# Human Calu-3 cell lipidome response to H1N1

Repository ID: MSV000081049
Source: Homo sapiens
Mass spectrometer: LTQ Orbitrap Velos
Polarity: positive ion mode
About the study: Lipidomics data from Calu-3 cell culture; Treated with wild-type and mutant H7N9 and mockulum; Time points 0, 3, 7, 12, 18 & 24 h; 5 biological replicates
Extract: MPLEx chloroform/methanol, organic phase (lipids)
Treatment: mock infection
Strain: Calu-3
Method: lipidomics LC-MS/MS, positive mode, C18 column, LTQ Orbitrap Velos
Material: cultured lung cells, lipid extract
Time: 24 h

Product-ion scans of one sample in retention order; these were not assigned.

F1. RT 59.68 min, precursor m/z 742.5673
Ion m/z,rel_int (%)
95.085,4
97.100,2
109.100,3
121.100,3
135.115,3
146.980,5
184.071,60
265.250,3
292.296,2
306.312,4
325.270,4
337.270,5
339.285,100
353.301,71
365.301,7
367.316,6
390.273,13
404.288,19
537.517,8
559.501,3
601.508,6
683.490,18
742.563,5

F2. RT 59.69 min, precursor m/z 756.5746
Ion m/z,rel_int (%)
95.084,6
97.100,2
107.084,3
109.100,4
146.980,21
184.071,100
294.312,3
295.315,3
363.285,48
364.288,82
365.291,49
366.304,8
367.306,5
391.315,14
392.319,30
393.321,20
394.293,6
551.534,26
573.448,2
573.526,6
615.562,7
697.505,78
756.579,21

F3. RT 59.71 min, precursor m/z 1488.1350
Ion m/z,rel_int (%)
631.630,47
692.677,15
706.721,10
716.572,17
718.650,81
720.879,48
734.849,16
741.893,12
742.820,27
744.666,100
746.644,10
757.039,14
759.031,29
768.206,15
768.914,18
769.749,21
770.653,33
772.676,64
784.822,18
787.642,12
797.899,15
864.443,11
892.895,11
925.447,22
927.756,13
953.758,20
1045.965,8
1121.812,9
1122.790,10
1369.499,8
1410.914,9
1429.175,14
1444.253,11
1469.421,18
1470.218,8
1473.950,14

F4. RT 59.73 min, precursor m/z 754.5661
Ion m/z,rel_int (%)
93.069,4
95.085,10
107.084,4
109.100,6
119.084,2
121.100,5
123.115,3
133.100,3
135.115,4
149.131,2
163.146,2
266.281,3
294.312,9
363.285,100
364.257,7
365.301,7
391.316,39
392.288,19

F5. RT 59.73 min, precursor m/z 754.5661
Ion m/z,rel_int (%)
211.975,3
294.333,2
299.045,3
364.187,48
365.322,11
389.180,8
390.256,6
391.690,10
392.342,100
393.295,27
416.410,6
418.297,8
455.404,3
572.554,14
574.263,4
584.525,2
614.604,7
650.354,8
656.744,8
691.705,6
695.620,6
696.526,18
710.492,10
712.693,4
737.667,57
738.373,2

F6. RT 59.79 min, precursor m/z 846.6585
Ion m/z,rel_int (%)
184.036,68
223.096,3
308.077,2
310.003,6
348.136,9
464.492,9
466.315,5
480.343,6
490.302,6
508.237,9
509.663,13
519.937,5
532.419,4
564.507,18
576.470,13
580.422,11
582.150,28
606.563,11
661.694,23
679.970,4
704.609,28
705.686,44
748.693,29
778.875,6
786.362,44
787.675,100
790.443,4
802.652,22
803.611,65
815.692,12
817.353,13
829.614,6
840.449,10

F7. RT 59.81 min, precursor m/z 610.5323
Ion m/z,rel_int (%)
149.043,10
221.081,23
239.092,7
255.229,2
281.047,10
283.260,13
285.006,12
299.058,11
355.065,100
400.979,7
415.031,10
418.989,2
489.047,4

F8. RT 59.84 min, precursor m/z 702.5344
Ion m/z,rel_int (%)
339.292,29
364.270,100
390.340,4
392.303,5
684.596,16

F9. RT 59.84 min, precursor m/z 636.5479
Ion m/z,rel_int (%)
263.150,3
265.324,2
281.310,3
283.285,3
309.382,3
337.296,30
339.332,37
365.279,3
522.337,3
535.583,3
581.199,3
601.583,97
602.690,2
618.416,12
619.588,100
627.937,2

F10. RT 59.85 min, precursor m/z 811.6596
Ion m/z,rel_int (%)
184.046,57
185.015,5
185.833,5
206.858,7
208.188,7
368.190,7
499.445,3
514.402,4
529.467,6
608.016,3
627.804,9
628.625,12
629.772,4
630.653,2
646.270,4
667.566,4
688.673,9
706.001,6
714.653,3
752.736,12
753.648,100
754.464,6
785.750,7
794.743,8
795.509,12
809.323,2

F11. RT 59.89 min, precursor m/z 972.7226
Ion m/z,rel_int (%)
144.042,6
184.071,53
250.250,16
251.253,14
262.249,100
263.253,83
264.266,43
265.267,13
283.016,18
367.652,7
433.468,7
473.443,6
482.318,6
534.257,7
543.182,8
595.350,7
629.590,12
630.604,29
651.546,7
752.288,7

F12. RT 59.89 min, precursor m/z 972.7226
Ion m/z,rel_int (%)
264.164,5
385.365,6
464.506,3
559.266,5
563.660,5
617.588,4
618.619,4
628.793,28
629.803,58
630.738,100
632.075,4
632.800,14
646.770,17
647.705,43
648.664,86
649.409,7
650.664,3
674.051,4
692.128,7
701.728,4
777.389,3
788.790,9
789.639,14
792.637,5
794.791,3
808.846,8
810.043,25
810.822,32
836.542,3
910.127,6
925.956,3
927.963,4
943.457,2
953.847,12
954.608,24
955.350,3

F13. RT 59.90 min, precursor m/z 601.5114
Ion m/z,rel_int (%)
91.053,3
93.069,8
95.084,41
97.064,2
97.100,14
105.069,3
107.084,8
109.100,30
111.079,3
111.116,6
119.084,3
121.100,20
123.115,18
133.099,6
135.115,19
137.131,10
139.110,2
147.115,6
149.131,11
151.146,5
161.130,6
163.146,8
165.162,4
175.146,6
177.162,4
179.177,2
189.161,4
245.223,6
247.239,4
263.233,18
265.249,8
339.285,2
509.466,4
527.474,15
545.485,19
601.511,100

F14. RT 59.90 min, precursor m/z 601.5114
Ion m/z,rel_int (%)
132.932,9
135.092,8
163.213,6
175.191,6
177.191,6
245.227,18
247.202,10
263.240,22
265.265,41
303.356,5
311.192,6
315.244,8
317.275,8
319.294,30
321.343,17
335.268,10
337.281,13
339.400,22
375.344,11
379.399,10
389.693,6
395.783,7
447.437,7
461.486,12
475.287,8
489.472,10
491.530,6
499.392,8
503.533,10
509.536,39
517.546,9
519.556,6
527.580,91
545.627,100
583.575,31
584.413,7

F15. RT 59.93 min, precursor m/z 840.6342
Ion m/z,rel_int (%)
183.985,100
258.000,2
337.188,5
362.188,3
393.269,5
463.353,4
465.445,5
496.705,6
503.287,4
514.199,3
516.321,3
517.369,3
529.024,4
536.369,3
541.450,5
562.447,4
572.398,4
576.633,7
651.620,6
655.760,4
700.506,3
717.470,53
753.761,5
781.573,16
795.889,6
797.715,6
823.353,4

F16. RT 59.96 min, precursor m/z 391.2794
Ion m/z,rel_int (%)
91.053,5
93.069,17
95.084,22
97.100,3
105.069,4
107.084,10
109.100,12
119.084,4
121.100,9
123.115,3
131.084,5
133.100,4
135.115,9
145.099,4
147.115,2
149.021,100
149.132,3
159.115,3
167.032,5
292.296,21
293.300,24

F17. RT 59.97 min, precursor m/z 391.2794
Ion m/z,rel_int (%)
95.133,74
105.091,15
107.139,20
109.129,16
117.159,24
119.023,11
131.023,18
135.022,20
159.119,45
171.086,10
173.205,29
177.207,33
178.966,16
182.995,11
191.092,12
193.104,10
205.174,18
207.223,18
209.252,13
211.035,17
215.138,16
219.139,45
221.166,14
233.250,17
237.093,15
243.269,10
245.262,25
247.260,23
273.129,12
289.244,10
293.185,35
294.366,69
299.275,100
317.240,80
363.038,10
373.097,13

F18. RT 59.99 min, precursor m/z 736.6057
Ion m/z,rel_int (%)
124.998,3
146.980,3
184.071,100
185.074,21
186.075,8
266.281,11
294.312,30

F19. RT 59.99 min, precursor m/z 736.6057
Ion m/z,rel_int (%)
184.039,9
266.187,34
268.276,3
294.250,100
295.239,12
582.748,2
589.885,13
590.671,15
611.827,8
612.644,25
693.712,2
694.649,6
716.112,2

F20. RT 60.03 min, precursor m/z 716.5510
Ion m/z,rel_int (%)
93.069,5
95.084,21
97.064,2
97.100,13
107.084,6
109.100,12
111.079,3
111.116,6
121.100,16
123.115,5
125.095,3
135.115,16
137.131,3
139.110,3
149.130,8
153.125,3
163.146,3
184.071,39
247.239,4
265.249,6
266.281,4
280.296,26
294.312,9
298.306,3
311.253,2
325.270,35
339.285,100
353.300,14
378.272,15
392.287,5

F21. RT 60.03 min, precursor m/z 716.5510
Ion m/z,rel_int (%)
184.095,5
325.275,8
339.271,25
353.317,5
364.276,13
378.267,100
392.300,39
406.340,2
575.530,3
698.559,22

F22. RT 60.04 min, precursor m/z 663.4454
Ion m/z,rel_int (%)
267.320,2
300.343,2
321.371,2
551.270,13
585.608,3
607.331,100
608.003,6
609.190,3
644.632,6

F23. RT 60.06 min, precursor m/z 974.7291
Ion m/z,rel_int (%)
630.624,5
631.827,12
632.780,20
648.765,3
650.017,2
650.655,6
954.987,4
956.740,100
957.917,3

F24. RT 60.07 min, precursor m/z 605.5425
Ion m/z,rel_int (%)
135.154,3
137.078,2
149.076,4
151.087,3
163.095,2
177.191,1
179.144,1
237.150,1
247.245,6
249.223,4
265.179,44
266.251,3
267.179,11
275.272,2
293.292,2
303.342,1
321.322,7
323.324,2
341.250,15
342.271,2
531.495,7
549.545,2
587.700,3
605.536,100

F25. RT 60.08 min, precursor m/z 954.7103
Ion m/z,rel_int (%)
252.266,17
264.266,100
265.269,10
282.276,16
614.616,4

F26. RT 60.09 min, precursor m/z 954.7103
Ion m/z,rel_int (%)
264.237,49
366.374,2
600.734,7
612.651,100
614.674,17
630.648,96
792.703,11

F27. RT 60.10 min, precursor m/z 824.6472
Ion m/z,rel_int (%)
183.954,100
185.021,13
186.063,5
617.590,3
641.605,8
681.757,3
682.613,5
683.690,50
765.559,27
806.870,2

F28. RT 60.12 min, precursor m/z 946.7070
Ion m/z,rel_int (%)
269.759,36
402.875,7
425.029,46
462.427,69
477.520,34
488.430,24
492.290,16
529.522,15
551.345,13
552.491,13
567.239,29
609.217,25
623.046,36
630.978,8
723.315,18
725.335,26
740.073,7
740.739,40
754.050,14
763.424,100
770.387,9
778.219,19
804.512,20
823.019,49
865.201,69
886.539,66
888.060,30
900.453,38
916.669,53
923.758,44
927.959,53
928.839,77

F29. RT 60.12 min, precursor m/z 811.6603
Ion m/z,rel_int (%)
184.015,18
489.209,3
626.846,5
628.572,14
630.602,2
687.775,3
751.613,9
752.638,100
755.534,3
793.734,7

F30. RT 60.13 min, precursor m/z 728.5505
Ion m/z,rel_int (%)
93.069,2
95.084,11
97.064,2
97.100,5
107.084,3
109.100,8
111.116,3
121.100,6
123.115,5
129.053,4
133.099,2
135.115,6
137.131,2
149.131,4
161.131,2
163.146,3
245.223,4
247.239,2
263.233,3
265.249,3
266.281,2
292.296,7
294.312,8
337.270,77
339.285,100
364.257,5
365.301,19
390.272,17
392.287,15

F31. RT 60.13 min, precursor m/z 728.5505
Ion m/z,rel_int (%)
211.085,14
312.234,28
396.398,28
411.198,10
426.128,15
445.425,86
463.995,25
471.407,20
482.094,18
506.601,15
519.407,16
546.605,57
578.125,11
600.612,17
601.254,28
625.379,41
670.768,80
684.284,33
709.828,36
710.711,41
712.493,93
719.099,100

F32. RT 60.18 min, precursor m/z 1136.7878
Ion m/z,rel_int (%)
390.110,9
395.450,8
405.848,5
455.367,6
471.879,16
478.456,18
486.120,6
498.443,21
534.324,7
566.719,17
579.403,10
620.536,10
648.631,7
649.887,14
650.793,67
651.624,6
728.378,13
738.305,8
805.816,5
812.676,34
819.767,6
828.598,10
840.332,8
850.811,13
856.263,9
863.078,8
974.832,35
984.048,5
1013.585,14
1022.164,10
1036.159,18
1079.241,19
1080.146,11
1118.900,100
1119.864,21
1133.319,13

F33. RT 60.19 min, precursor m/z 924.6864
Ion m/z,rel_int (%)
314.177,58
347.273,29
403.138,32
436.325,100
450.476,18
518.449,45
597.618,55
630.801,82
642.730,19
748.172,14
798.169,15
828.000,65
837.067,92
862.681,90
864.176,67
886.088,19
896.693,72
905.731,66

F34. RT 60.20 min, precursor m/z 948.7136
Ion m/z,rel_int (%)
276.794,2
330.035,8
382.379,3
469.295,11
507.881,3
515.908,3
571.529,11
583.149,3
617.524,10
624.796,7
649.327,2
680.737,4
685.704,4
694.650,5
709.341,6
720.197,3
721.138,3
738.796,4
747.928,4
748.565,11
765.055,8
785.337,10
803.585,6
825.649,10
851.538,8
869.482,3
891.025,6
892.723,13
916.691,8
928.693,17
930.864,100
937.852,6

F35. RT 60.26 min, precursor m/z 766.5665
Ion m/z,rel_int (%)
91.053,13
93.069,10
95.084,14
97.064,4
105.069,12
107.084,10
109.100,7
117.068,7
119.084,19
121.100,13
129.053,14
131.084,9
133.100,14
135.115,8
145.099,6
146.980,18
147.115,8
157.099,5
161.130,5
171.115,6
175.146,5
184.071,100
185.130,4
203.177,21
264.265,10
269.223,9
279.265,4
308.328,29
361.270,86
375.285,5
389.300,10
406.303,42
625.510,5
668.466,13
707.490,12
766.571,4

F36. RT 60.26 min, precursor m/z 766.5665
Ion m/z,rel_int (%)
184.139,12
185.193,3
264.235,40
340.366,5
345.146,2
361.345,5
380.820,2
406.486,4
449.225,3
480.247,3
482.305,6
490.371,2
499.995,8
502.719,4
503.379,3
526.498,3
574.659,5
583.582,2
586.727,86
604.773,20
614.636,2
625.484,3
666.635,6
667.695,4
668.606,14
707.525,100
708.219,2
723.545,2
739.144,6
746.393,3
748.668,8

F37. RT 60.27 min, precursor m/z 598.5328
Ion m/z,rel_int (%)
264.262,100
265.260,16
313.123,15
320.916,5
337.276,8
344.861,10
365.079,4
367.306,17
398.950,7
402.712,12
415.367,27
419.372,12
442.522,3
492.412,6
494.362,11
567.043,6
578.327,19
581.588,7

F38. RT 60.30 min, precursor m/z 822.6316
Ion m/z,rel_int (%)
184.035,100
510.478,3
554.456,2
582.567,3
639.710,3
681.661,19
763.660,17

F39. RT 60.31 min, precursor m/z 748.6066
Ion m/z,rel_int (%)
183.979,100
184.984,18
185.991,4
606.599,4
607.561,11

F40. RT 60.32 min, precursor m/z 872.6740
Ion m/z,rel_int (%)
184.090,30
184.895,4
268.120,7
320.239,5
352.359,4
427.307,8
463.105,3
464.448,42
465.467,13
479.329,3
490.501,11
491.281,7
492.387,16
518.363,4
564.447,20
574.259,5
590.344,14
592.153,5
606.437,5
610.643,5
618.777,6
630.352,5
683.847,4
686.645,7
687.825,32
689.756,29
729.522,3
731.721,50
772.664,5
784.100,6
812.500,25
813.682,100
814.714,10
829.457,24
851.250,7
855.614,13
